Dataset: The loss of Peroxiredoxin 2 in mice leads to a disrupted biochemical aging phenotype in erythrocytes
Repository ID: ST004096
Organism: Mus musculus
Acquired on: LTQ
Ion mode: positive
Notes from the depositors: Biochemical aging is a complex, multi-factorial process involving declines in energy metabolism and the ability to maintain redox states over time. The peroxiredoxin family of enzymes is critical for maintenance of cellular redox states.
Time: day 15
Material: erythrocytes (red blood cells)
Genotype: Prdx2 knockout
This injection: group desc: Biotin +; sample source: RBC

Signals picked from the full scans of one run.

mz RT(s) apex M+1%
175.0 271 6.5e4 -
425.2 271 6.0e4 -
504.1 271 2.1e4 -
429.2 271 1.1e4 -
140.2 271 1.6e4 -
505.0 271 1.4e4 -
509.0 271 1.3e4 -
561.1 271 1.3e4 44
584.0 271 1.3e4 -
526.0 271 1.2e4 -
512.0 272 4.3e4 33
484.2 272 2.9e4 21
498.2 272 2.8e4 18
867.6 272 2.5e4 -
869.1 272 1.4e4 49
441.4 272 1.3e4 -
625.1 272 1.3e4 -
491.2 272 1.3e4 -
519.4 272 1.2e4 -
468.0 272 1.0e4 -
543.1 272 9.7e3 -
304.0 272 2.8e4 -
290.1 272 2.0e4 -
517.9 272 1.8e4 -
291.2 272 1.6e4 -
684.2 272 1.3e4 -
528.3 272 1.2e4 51
270.1 272 3.5e4 -
390.5 272 1.3e4 -
214.2 273 3.6e4 -
236.1 273 3.2e4 -
409.7 273 2.3e4 -
525.0 273 1.4e4 -
528.9 273 1.3e4 -
259.2 273 2.0e4 -
713.6 273 1.3e4 -
293.2 273 1.3e4 -
547.0 273 1.0e4 -
523.8 273 9.7e3 -
411.0 274 5.6e4 -
233.1 274 5.5e4 -
261.2 274 3.7e4 -
431.3 274 3.0e4 -
826.7 274 2.6e4 -
540.1 274 2.0e4 -
384.3 274 1.7e4 -
335.2 274 1.6e4 -
541.2 274 1.5e4 -
377.2 274 1.3e4 -
368.2 274 1.0e4 -
457.4 274 9.9e3 -
408.7 274 2.7e4 -
551.0 274 1.8e4 -
552.1 274 1.8e4 37
306.2 274 1.4e4 -
306.8 274 1.2e4 -
364.2 274 1.1e4 -
483.6 274 1.1e4 -
210.0 274 5.4e4 -
561.8 274 2.9e4 -
295.3 274 2.2e4 -
412.6 274 2.1e4 -
408.3 274 1.5e4 -
376.3 274 1.1e4 -
554.3 274 9.9e3 -
576.6 274 9.7e3 -
267.3 275 3.4e4 -
115.2 275 2.3e4 -
434.1 275 1.7e4 -
413.5 275 1.4e4 -
310.1 275 1.1e4 -
544.9 275 9.8e3 -
208.1 275 5.2e4 -
558.1 275 1.1e4 55
390.0 276 6.2e4 -
532.0 276 2.8e4 -
386.2 276 2.7e4 -
573.0 276 2.6e4 -
575.5 276 2.0e4 -
328.2 276 2.0e4 -
372.2 276 1.8e4 -
757.9 276 1.3e4 -
517.3 276 1.1e4 -
374.2 276 1.1e4 -
389.0 276 4.2e4 -
388.1 276 3.6e4 -
373.2 276 1.7e4 -
536.2 276 1.5e4 -
276.1 276 1.5e4 -
393.1 276 1.4e4 -
319.5 276 9.6e3 -
284.2 276 5.7e4 -
584.0 276 4.1e4 42
316.2 276 4.1e4 -
294.0 276 1.4e4 -
356.2 276 1.1e4 -
586.6 276 9.9e3 -
594.7 277 2.2e4 -
327.2 277 1.6e4 -
596.2 277 1.4e4 -
